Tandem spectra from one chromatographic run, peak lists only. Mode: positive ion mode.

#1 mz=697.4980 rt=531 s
87.0383 8%
115.0742 8%
117.0880 13%
157.1173 7%
175.1303 18%
233.1729 13%
244.1657 12%
291.2119 14%
309.2798 28%
310.2828 9%
337.1041 19%
351.2846 35%
352.2881 12%
365.1327 100%
365.3015 12%
366.1359 98%
366.3090 8%
367.1313 11%
367.2594 11%
389.2489 7%
679.4807 8%
695.4199 8%

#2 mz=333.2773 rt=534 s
77.0507 2%
79.0469 2%
91.0474 4%
95.0796 3%
105.0293 83%
105.0656 3%
106.0343 9%
107.0795 4%
109.0966 2%
122.0565 2%
129.0642 2%
135.0964 3%
137.0940 4%
149.0564 100%
149.1258 2%
150.0603 13%
150.1051 2%
164.1105 2%
177.1656 2%
249.1764 2%
251.1859 2%
331.2194 2%

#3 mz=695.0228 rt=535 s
117.0888 53%
137.0999 10%
157.1193 11%
175.1293 47%
186.1223 19%
195.1536 12%
215.1514 10%
233.1709 28%
291.2137 20%
337.1024 45%
351.2223 10%
351.2845 46%
352.2885 25%
365.1336 100%
365.3021 31%
366.1386 16%
367.1480 10%
447.2933 22%
465.3383 19%
505.3245 11%
679.4617 10%
693.4821 14%

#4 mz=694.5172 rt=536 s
115.0682 30%
117.0869 64%
175.1278 75%
186.1214 17%
233.1675 81%
234.1764 15%
273.2021 14%
291.2117 25%
309.2203 15%
337.1024 57%
338.1059 15%
349.2563 22%
351.2265 17%
351.2888 32%
365.1327 100%
365.3035 21%
366.1374 29%
389.2453 20%
407.2892 15%
447.2863 15%
505.3300 18%
692.4964 14%

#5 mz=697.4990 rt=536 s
115.0712 21%
117.0865 82%
157.1218 29%
175.1287 100%
186.1215 37%
215.1485 24%
233.1722 100%
251.1818 15%
291.2193 28%
331.2216 26%
337.1059 32%
349.2553 23%
352.2823 15%
365.1304 21%
389.2493 16%
407.2985 18%
423.1230 18%
447.2846 30%
506.3345 18%
694.4776 23%
695.4449 22%
695.4954 17%

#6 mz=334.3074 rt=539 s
89.0542 3%
95.0789 10%
96.0810 3%
105.0287 55%
107.0775 4%
122.1009 3%
124.0461 2%
127.1026 3%
133.0922 2%
135.0686 3%
149.0559 100%
149.1345 2%
150.0576 11%
151.0596 5%
159.1186 2%
161.1270 3%
163.0709 2%
187.1091 3%
254.1331 2%
278.2463 3%
279.2482 3%
334.3066 16%

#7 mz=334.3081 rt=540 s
95.0778 2%
96.0378 2%
98.0543 4%
105.0286 56%
105.0583 5%
107.0456 2%
111.0755 2%
119.0775 3%
121.1047 3%
122.0623 3%
123.0759 2%
135.1094 3%
149.0562 100%
150.0588 16%
151.0670 3%
177.1551 2%
185.1377 2%
194.0886 2%
235.1635 2%
266.2835 2%
315.2105 2%
334.3092 5%

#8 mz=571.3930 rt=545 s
106.0711 8%
109.0947 7%
113.0967 7%
121.0981 10%
139.0780 11%
141.1615 7%
164.9105 12%
178.1640 9%
179.1094 7%
181.1301 8%
190.9945 8%
265.2490 12%
276.2254 6%
313.2661 7%
318.1309 7%
369.3491 9%
377.1694 6%
403.2772 13%
416.2462 7%
537.3746 8%
569.3806 9%
571.3935 100%

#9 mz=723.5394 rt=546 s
89.0554 34%
115.0712 25%
117.0868 41%
117.1128 24%
137.1018 28%
157.1199 46%
175.1292 70%
215.1403 27%
233.1754 100%
291.2136 60%
309.2253 30%
337.1059 59%
349.2630 65%
415.2818 29%
466.3560 25%
505.3370 25%
558.4164 26%
563.3832 26%
679.4590 39%
721.3779 62%
721.4979 41%
721.5875 27%

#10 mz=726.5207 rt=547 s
115.0711 17%
117.0876 38%
157.1141 32%
175.1296 100%
186.1176 16%
215.1423 16%
233.1710 91%
251.1830 18%
273.1841 26%
291.2118 25%
331.2123 17%
349.2567 19%
363.2824 14%
365.1359 22%
389.2553 15%
407.2990 18%
447.2884 23%
505.3416 21%
563.3764 21%
679.4510 15%
723.4855 31%
724.4902 29%

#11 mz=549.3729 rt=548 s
81.0683 6%
109.0880 7%
127.1080 9%
157.1180 6%
159.0593 5%
184.8868 6%
212.1050 7%
224.0593 7%
233.0788 6%
251.0634 8%
269.0696 5%
325.1273 7%
337.1057 13%
377.3937 7%
378.1983 6%
380.3261 6%
449.2731 7%
477.2451 9%
478.2502 8%
547.3535 28%
547.3769 27%
549.3705 100%

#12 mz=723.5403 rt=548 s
115.0705 19%
117.0871 44%
157.1189 16%
175.1303 100%
176.1334 13%
186.1193 16%
215.1425 16%
215.1613 25%
233.1716 57%
251.1851 15%
291.2152 47%
331.2264 12%
337.1027 18%
349.2552 17%
365.1303 13%
389.2490 21%
407.2991 25%
425.3021 13%
447.2918 24%
505.3395 13%
523.3919 13%
721.3859 32%

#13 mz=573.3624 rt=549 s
105.0685 6%
125.0545 7%
161.1329 11%
167.0285 8%
171.0270 41%
193.0121 11%
211.0192 21%
212.0251 8%
227.0901 7%
233.0704 7%
239.0107 7%
243.0121 12%
257.0247 100%
258.0297 6%
261.1032 9%
265.2505 7%
313.2825 7%
337.1030 29%
365.1271 26%
366.1403 7%
385.2704 6%
571.3972 9%

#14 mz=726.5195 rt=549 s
117.0883 42%
133.0813 20%
157.1161 17%
175.1303 100%
186.1210 36%
233.1717 34%
234.1758 13%
262.1935 15%
273.1800 22%
291.2153 34%
337.1017 17%
349.2545 16%
365.1333 42%
389.2506 20%
407.2935 16%
447.2981 26%
505.3275 32%
563.3800 20%
674.4980 15%
723.4759 34%
724.5413 26%
726.5100 22%

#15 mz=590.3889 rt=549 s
119.0760 2%
137.0918 2%
139.0322 2%
149.0567 3%
149.1284 3%
165.0107 5%
165.1613 2%
167.0298 6%
183.0264 8%
193.0073 2%
209.0058 4%
211.0214 15%
229.0322 5%
237.0028 2%
239.0154 20%
240.0179 3%
257.0261 100%
258.0301 10%
275.0375 2%
333.2791 3%
337.1014 3%
588.3910 2%

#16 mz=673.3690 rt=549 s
149.0543 17%
151.0715 6%
161.1153 4%
163.0697 5%
241.1886 4%
251.1255 8%
279.1190 7%
280.9892 4%
353.1931 5%
357.1898 4%
365.1265 4%
379.3396 4%
407.2026 26%
408.2104 8%
410.1357 4%
487.1617 8%
543.2367 11%
598.2825 4%
615.5253 4%
617.3173 12%
671.4943 4%
673.3671 100%

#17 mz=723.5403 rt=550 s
117.0880 79%
137.1043 21%
157.1187 35%
159.1346 18%
175.1287 100%
186.1234 37%
233.1717 89%
251.1833 21%
291.2181 42%
309.2287 20%
331.2078 21%
337.0996 34%
349.2535 31%
389.2475 35%
407.3018 27%
425.3106 26%
447.2961 38%
465.3393 26%
505.3301 35%
542.4435 20%
563.3727 25%
721.3745 25%

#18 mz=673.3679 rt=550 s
163.0671 7%
251.1201 6%
261.1091 4%
277.0753 5%
279.1208 19%
280.1203 5%
323.0672 7%
324.0721 4%
325.1981 4%
337.1013 7%
365.1317 5%
379.2089 5%
407.2010 48%
408.2101 8%
499.2423 4%
543.2339 9%
617.3049 8%
618.2977 4%
619.3179 4%
657.4686 4%
671.4750 8%
673.3665 100%

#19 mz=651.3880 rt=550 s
204.9920 1%
207.0007 3%
232.9821 2%
278.9893 18%
279.9899 2%
297.0000 5%
335.0511 6%
337.1028 100%
338.1059 18%
353.0604 1%
409.1219 2%
649.4331 3%

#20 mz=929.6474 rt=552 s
133.0879 6%
149.0537 9%
149.0715 9%
157.1012 8%
211.1615 6%
311.2912 9%
327.2051 6%
337.1024 100%
338.1065 19%
365.1323 28%
366.1408 9%
415.2457 6%
428.2570 6%
615.5292 56%
616.5346 38%
617.5399 13%
618.5547 6%
925.5758 6%
925.6364 5%
927.6201 6%
927.6578 10%
929.6479 11%

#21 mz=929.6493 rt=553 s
149.0612 4%
167.0671 4%
187.1316 7%
219.1682 5%
222.1473 3%
233.1134 4%
239.1623 4%
309.2867 4%
311.2922 4%
315.2895 4%
337.1023 100%
338.1076 16%
340.2419 4%
365.1310 27%
366.1363 5%
613.3675 4%
615.5292 52%
616.5316 16%
617.5462 7%
925.6978 4%
927.6552 10%
929.6509 5%

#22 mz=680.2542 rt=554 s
197.0045 2%
233.1702 1%
337.1018 47%
338.1062 13%
339.1061 4%
353.2376 1%
365.1328 100%
366.1384 25%
367.1450 3%
509.4021 1%
623.3430 1%
624.3427 2%
677.4813 1%
678.4016 1%

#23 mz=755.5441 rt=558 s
117.0859 7%
157.1137 3%
175.1277 8%
184.0691 100%
185.0722 4%
204.1448 3%
233.1711 9%
273.1880 4%
337.1053 6%
365.1396 2%
387.2312 3%
389.2509 3%
465.3482 3%
483.3484 3%
505.3305 4%
561.3574 2%
563.3751 3%
621.4238 2%
679.4639 3%
753.4944 2%
753.5438 5%
755.5334 9%

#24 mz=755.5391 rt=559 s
108.0817 4%
117.0863 5%
157.1187 4%
175.1282 4%
184.0695 100%
185.0731 10%
192.1524 4%
233.1709 11%
243.2087 5%
291.2084 6%
309.2148 5%
337.1010 4%
350.2599 7%
425.3358 4%
560.5023 5%
563.3775 5%
611.5310 3%
621.4132 4%
722.5687 4%
753.5029 7%
753.5620 5%
755.5465 9%

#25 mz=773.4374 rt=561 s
117.0891 3%
125.0946 3%
135.1145 5%
141.0843 3%
184.0717 20%
185.0708 3%
199.1005 3%
220.1349 3%
233.0237 3%
233.1699 3%
337.1003 25%
365.1342 8%
459.3221 100%
460.3258 43%
461.3326 7%
477.3273 5%
598.4053 3%
769.5061 4%
770.5302 4%
770.5743 3%
771.5682 5%
771.6296 3%

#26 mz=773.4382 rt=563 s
103.0683 8%
108.0817 10%
183.1335 8%
184.0697 96%
186.0694 14%
201.1626 8%
243.9429 10%
261.1927 10%
303.1481 8%
337.1055 49%
391.1802 10%
398.3986 11%
433.4986 8%
441.3625 10%
459.3217 100%
460.3254 57%
461.3246 14%
679.4946 8%
722.4707 8%
769.6144 8%
770.4343 8%
771.5587 12%

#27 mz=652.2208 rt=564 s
89.0549 1%
133.0838 3%
134.0850 1%
211.0901 2%
211.1282 1%
217.1472 1%
240.1639 1%
311.2913 18%
312.2945 1%
335.9134 1%
337.1020 100%
337.1920 1%
338.1045 20%
339.1075 2%
366.1407 1%
579.3867 1%
585.4240 2%
632.4789 2%
633.4187 1%
649.4319 2%
649.4768 2%
650.4662 1%

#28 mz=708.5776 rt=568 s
115.0718 3%
117.0885 5%
151.1506 4%
173.1101 4%
184.0715 19%
185.0741 3%
185.1292 4%
312.2428 3%
337.1064 7%
337.2614 8%
338.1056 3%
355.2617 28%
356.2625 10%
365.1339 100%
366.1378 22%
367.1373 4%
373.2711 6%
564.5031 3%
565.4955 3%
705.4883 3%
706.4721 3%
706.5309 5%

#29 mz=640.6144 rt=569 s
89.0580 14%
111.0748 11%
149.0518 11%
184.8925 12%
199.1654 11%
217.1972 11%
308.2943 18%
325.1943 24%
333.3262 12%
334.3291 10%
335.3483 14%
337.1011 16%
339.1931 10%
345.2292 14%
352.1369 11%
371.2513 10%
487.3454 11%
637.3679 11%
637.4199 13%
637.4853 12%
638.3846 17%
640.6131 100%

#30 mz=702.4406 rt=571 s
135.1103 7%
223.0240 26%
233.1691 7%
239.0141 8%
248.9986 17%
267.0120 16%
276.9991 8%
295.0057 100%
296.0128 12%
313.0188 92%
314.0178 7%
333.0373 10%
337.1151 7%
351.0789 7%
355.2516 7%
365.1342 39%
366.1310 6%
369.0822 43%
370.0791 10%
425.1432 19%
426.1456 9%
699.5223 7%

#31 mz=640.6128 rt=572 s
151.1058 8%
204.0685 8%
212.1712 7%
234.1529 10%
241.1497 7%
279.2221 7%
294.2423 7%
305.2036 8%
325.1983 38%
325.2453 8%
327.1915 7%
331.2604 10%
333.2782 9%
333.3211 21%
337.1084 17%
367.3180 9%
558.4432 7%
622.4682 10%
637.4398 19%
637.5397 8%
638.5126 10%
640.6161 100%

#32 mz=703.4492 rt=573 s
163.0694 15%
184.0703 30%
211.0261 16%
217.0301 12%
223.0177 21%
249.0032 13%
267.0127 22%
295.0077 89%
296.0109 11%
313.0192 58%
314.0201 14%
333.0305 14%
352.0713 12%
358.3100 13%
365.1366 100%
367.3137 11%
368.3231 11%
369.0783 28%
425.1376 16%
563.4965 11%
701.4335 55%
703.4529 22%

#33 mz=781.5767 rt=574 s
117.0863 46%
157.1186 17%
175.1281 63%
184.0703 100%
186.1206 23%
215.1585 21%
233.1728 93%
262.1918 14%
337.1066 18%
349.2602 20%
367.3177 14%
389.2506 27%
465.3381 27%
558.4165 15%
597.4779 22%
616.4612 14%
621.4057 19%
679.4532 17%
721.4725 48%
722.4767 42%
723.4891 15%
737.4915 16%

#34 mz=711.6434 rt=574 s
117.0855 4%
157.1184 4%
161.1311 3%
201.1662 2%
227.1256 3%
233.1686 4%
291.2072 3%
355.2571 2%
365.1320 20%
365.1772 3%
366.1353 6%
367.3147 100%
368.3193 20%
369.3177 3%
483.3467 3%
509.3872 3%
708.3897 5%
708.4792 6%
708.5229 2%
709.4493 5%
709.4967 4%
709.5551 3%

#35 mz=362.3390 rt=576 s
91.0483 2%
105.0289 100%
106.0309 13%
107.0340 5%
109.0599 6%
121.0955 2%
124.0700 3%
135.1181 3%
150.1115 2%
162.1231 3%
163.0719 23%
164.0759 3%
165.1285 2%
180.1366 3%
191.1227 3%
222.1832 2%
238.2163 2%
304.1272 2%
349.2445 2%
360.3281 3%
360.3565 4%
362.3411 17%

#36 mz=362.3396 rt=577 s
77.0372 4%
79.0472 3%
98.0530 3%
105.0290 100%
106.0325 13%
111.0649 3%
119.0829 2%
121.0926 3%
138.1205 4%
161.1298 2%
163.0735 64%
163.1020 3%
164.0693 4%
165.1115 4%
185.1135 3%
223.1866 2%
360.3638 6%
362.3413 10%

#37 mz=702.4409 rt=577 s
223.0230 24%
225.0324 10%
248.9997 46%
251.0146 8%
267.0129 36%
276.9966 12%
295.0060 100%
296.0085 13%
297.0232 63%
298.0262 11%
313.0167 95%
314.0202 14%
315.0327 54%
323.0758 8%
333.0430 7%
337.0998 9%
365.1362 9%
369.0785 23%
371.0954 25%
425.1402 24%
427.1642 13%
481.2064 8%

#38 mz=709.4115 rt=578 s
184.0715 1%
233.1717 1%
239.1409 1%
269.0265 2%
297.0198 2%
298.0224 2%
316.0372 1%
365.1339 19%
366.1378 7%
577.2679 3%
579.2769 3%
580.2733 2%
597.2950 1%
634.3292 1%
635.3463 2%
651.3394 5%
653.3473 11%
654.3541 5%
655.3495 1%
707.3979 34%
707.5135 2%
709.4132 100%

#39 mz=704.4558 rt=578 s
184.0707 6%
223.0251 8%
225.0346 18%
248.9996 8%
251.0135 7%
267.0094 11%
269.0227 12%
295.0068 30%
297.0215 100%
298.0268 15%
313.0180 15%
315.0329 95%
316.0336 16%
323.0771 8%
333.0400 7%
365.1340 41%
369.0820 8%
371.0960 26%
379.1417 6%
427.1599 12%
651.3333 8%
701.4535 12%

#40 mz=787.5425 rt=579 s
117.0874 33%
157.1205 34%
175.1259 21%
184.0721 100%
186.1215 29%
233.1724 21%
235.1573 17%
244.1620 17%
273.1831 34%
337.1003 17%
389.2527 19%
447.2965 34%
505.3327 29%
563.3757 27%
621.4188 20%
679.4624 21%
735.4776 14%
784.0621 27%
784.5708 50%
785.0749 16%
785.5908 44%
787.5369 55%

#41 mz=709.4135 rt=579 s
225.0376 1%
297.0242 2%
298.0253 2%
315.0264 2%
316.0341 1%
337.1087 1%
365.1351 17%
366.1388 3%
367.1515 1%
579.2775 5%
580.2803 2%
597.2921 1%
605.3365 1%
608.3705 1%
635.3417 1%
651.3334 2%
652.3372 1%
653.3479 7%
654.3574 1%
707.3967 21%
707.5104 2%
709.4116 100%

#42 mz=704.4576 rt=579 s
223.0236 8%
225.0370 13%
249.0007 5%
251.0176 8%
267.0094 9%
269.0306 7%
279.0083 4%
295.0070 19%
297.0218 100%
298.0269 10%
299.0266 5%
313.0192 11%
315.0326 100%
316.0353 12%
323.0723 4%
333.0439 8%
365.1348 45%
366.1404 6%
371.0975 28%
427.1580 14%
483.2236 8%
651.3325 5%

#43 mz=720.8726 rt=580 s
117.0880 73%
157.1201 45%
175.1295 78%
195.1395 20%
233.1710 100%
283.2627 25%
291.2184 20%
311.0058 22%
397.2217 64%
423.1992 65%
423.3587 21%
447.2910 37%
497.2778 97%
498.2803 37%
505.3368 48%
525.2722 97%
526.2773 30%
563.3701 25%
599.3385 41%
621.4205 25%
680.4608 20%
718.5417 38%

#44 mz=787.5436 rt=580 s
117.0864 43%
157.1151 17%
175.1303 32%
184.0702 100%
186.1207 31%
215.1407 28%
233.1722 32%
244.1592 24%
273.1814 15%
302.2069 21%
389.2546 26%
445.2291 15%
447.2932 17%
505.3360 22%
563.3778 31%
679.4569 17%
680.4735 18%
784.0583 18%
784.5753 79%
785.0577 42%
785.5860 42%
787.5403 71%

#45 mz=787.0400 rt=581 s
117.0882 19%
157.0969 19%
157.1188 20%
158.1216 10%
175.1300 11%
184.0701 100%
185.0755 11%
186.1198 19%
233.1709 19%
251.1830 11%
273.1823 16%
302.2051 11%
389.2535 17%
447.2902 21%
505.3393 23%
561.3542 11%
563.3827 12%
679.4552 13%
783.5571 15%
784.5789 75%
785.0676 13%
787.0417 44%

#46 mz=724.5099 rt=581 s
115.0706 3%
117.0864 5%
157.1175 9%
175.1307 12%
177.1089 3%
206.1375 5%
215.1446 7%
233.1764 11%
267.1627 3%
337.1027 100%
338.1050 11%
389.2438 6%
413.2644 7%
447.2878 4%
496.8253 5%
505.3311 4%
506.3295 3%
563.3649 5%
621.3301 6%
621.4222 5%
679.4521 4%
722.5050 4%

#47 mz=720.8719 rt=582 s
117.0854 32%
149.0621 17%
157.1224 32%
166.1216 19%
175.1300 100%
197.1090 15%
233.1712 58%
234.1801 23%
283.2624 23%
349.2586 16%
389.2492 20%
409.2615 20%
423.2061 24%
438.7875 15%
447.2916 35%
497.2729 19%
505.3394 22%
541.4007 16%
563.3767 34%
621.4164 20%
679.4601 31%
718.5577 16%

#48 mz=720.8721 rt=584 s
117.0888 100%
157.1182 45%
175.1294 92%
233.1692 62%
273.1848 30%
283.2596 46%
323.1465 34%
337.0981 36%
349.2552 31%
389.2539 31%
397.2179 29%
407.3028 29%
423.1953 61%
424.2062 28%
483.3499 29%
497.2740 85%
498.2739 28%
505.3337 45%
621.4167 39%
679.4629 38%
680.4681 29%
718.5238 26%

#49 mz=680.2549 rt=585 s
142.9373 1%
243.0965 1%
337.1029 48%
338.1044 10%
339.1049 1%
365.1330 100%
366.1379 24%
367.1390 3%
678.5023 1%

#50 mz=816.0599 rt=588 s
117.0870 46%
157.1197 30%
175.1315 36%
206.1384 15%
215.1418 22%
244.1649 35%
273.1858 26%
291.2161 22%
331.2200 19%
389.2463 34%
447.2898 41%
448.2974 15%
505.3340 27%
563.3774 40%
621.4180 22%
680.4642 20%
737.5129 15%
795.5603 16%
813.0712 22%
813.5848 79%
814.0908 36%
816.0601 100%

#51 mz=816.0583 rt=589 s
117.0861 23%
157.1171 13%
175.1301 25%
186.1208 27%
215.1399 14%
233.1724 32%
244.1603 20%
273.1852 11%
331.2189 14%
389.2483 20%
447.2923 30%
505.3370 19%
561.3563 14%
563.3769 12%
621.4161 17%
622.4279 12%
679.4623 20%
737.5035 11%
795.5469 14%
813.0798 21%
813.5820 53%
816.0617 100%

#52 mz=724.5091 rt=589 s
101.0908 26%
115.0708 67%
117.0865 82%
157.1214 33%
175.1299 97%
186.1210 62%
197.1112 22%
215.1374 37%
233.1708 100%
234.1764 26%
291.2109 57%
292.2249 29%
302.2035 25%
337.1033 40%
380.2445 24%
409.7743 28%
447.2949 49%
467.3014 36%
505.3309 54%
563.3765 55%
621.4144 82%
679.4536 57%

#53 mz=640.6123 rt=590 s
95.0799 7%
97.0586 7%
99.0399 11%
109.0997 7%
135.1105 8%
165.0878 8%
175.1093 9%
188.1104 7%
265.2426 7%
267.1637 7%
293.2789 7%
306.2695 11%
308.2791 7%
311.2862 8%
325.2010 20%
333.3192 23%
337.1001 25%
338.1058 9%
339.1797 8%
637.3810 7%
637.4868 15%
640.6094 100%

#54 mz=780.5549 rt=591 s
117.0868 26%
146.9805 14%
159.1329 14%
175.1345 13%
184.0697 100%
229.1893 13%
233.1687 20%
337.1014 46%
408.2958 12%
438.2987 11%
464.2831 11%
467.3033 17%
505.3279 15%
563.3735 13%
575.5057 30%
597.4877 61%
598.4910 31%
721.4748 39%
722.4741 30%
777.4507 12%
777.5229 15%
780.5461 84%

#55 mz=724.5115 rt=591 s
101.0929 25%
108.0825 38%
115.0725 68%
117.0867 87%
157.1182 47%
159.1328 29%
175.1291 100%
186.1188 44%
206.1373 28%
233.1707 98%
291.2139 49%
309.2286 28%
389.2495 36%
409.2639 42%
447.2879 66%
505.3327 82%
506.3310 24%
563.3752 45%
621.4213 36%
679.4567 61%
680.4603 31%
722.5228 23%

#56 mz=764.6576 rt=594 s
89.0548 7%
127.1419 6%
147.0406 6%
163.1445 7%
183.2051 6%
184.0705 35%
185.0665 8%
185.1212 9%
257.1563 6%
283.2602 100%
284.2631 26%
309.2793 9%
337.1022 27%
338.0984 13%
365.1346 85%
371.2523 6%
423.3260 9%
454.3071 8%
505.3875 8%
761.4534 8%
761.5432 7%
764.6563 22%

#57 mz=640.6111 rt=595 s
97.0968 7%
107.0869 6%
111.1158 10%
115.0699 7%
135.1136 7%
137.0937 7%
153.0856 7%
225.1638 8%
229.2046 9%
233.0738 7%
245.1509 6%
247.2358 8%
311.2871 11%
323.2678 7%
325.2017 26%
326.1927 8%
337.1031 27%
338.1038 13%
357.1936 11%
637.4677 10%
638.4614 14%
640.6156 100%

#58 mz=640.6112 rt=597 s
97.0614 15%
121.0992 10%
147.1149 10%
149.0896 10%
167.1079 17%
223.1915 11%
325.1973 31%
326.1996 10%
333.3283 21%
334.3343 9%
335.3431 19%
337.1039 49%
355.2591 10%
356.2650 15%
365.1394 12%
395.3687 9%
503.3459 12%
579.0905 9%
637.3718 11%
637.5074 17%
638.4540 11%
640.6119 100%

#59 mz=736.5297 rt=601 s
141.1211 9%
161.1304 9%
175.1523 9%
176.1242 9%
184.0707 26%
241.1167 9%
273.1800 9%
282.2796 20%
283.1780 8%
317.2143 13%
337.1029 38%
355.2533 9%
356.2586 10%
365.1374 15%
421.3435 9%
554.5118 29%
555.5062 14%
672.5072 9%
732.5812 12%
733.5209 14%
734.5253 16%
736.5342 100%

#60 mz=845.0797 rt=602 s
99.0757 16%
117.0868 21%
157.1192 19%
175.1293 54%
186.1212 30%
233.1717 39%
244.1639 21%
273.1841 28%
291.2164 38%
302.2035 27%
302.7041 16%
389.2510 37%
447.2912 55%
505.3346 34%
563.3768 30%
680.4612 18%
737.5014 26%
795.5426 19%
842.0994 27%
842.6067 67%
843.1234 17%
845.0786 100%

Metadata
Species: Homo sapiens
MS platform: maXis
Study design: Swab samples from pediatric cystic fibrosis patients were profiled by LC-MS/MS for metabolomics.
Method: maXis LC-MS/MS
Clinical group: pediatric cystic fibrosis
Data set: Pediatric CF samples
Keywords: Cystic fibrosis, pediatric
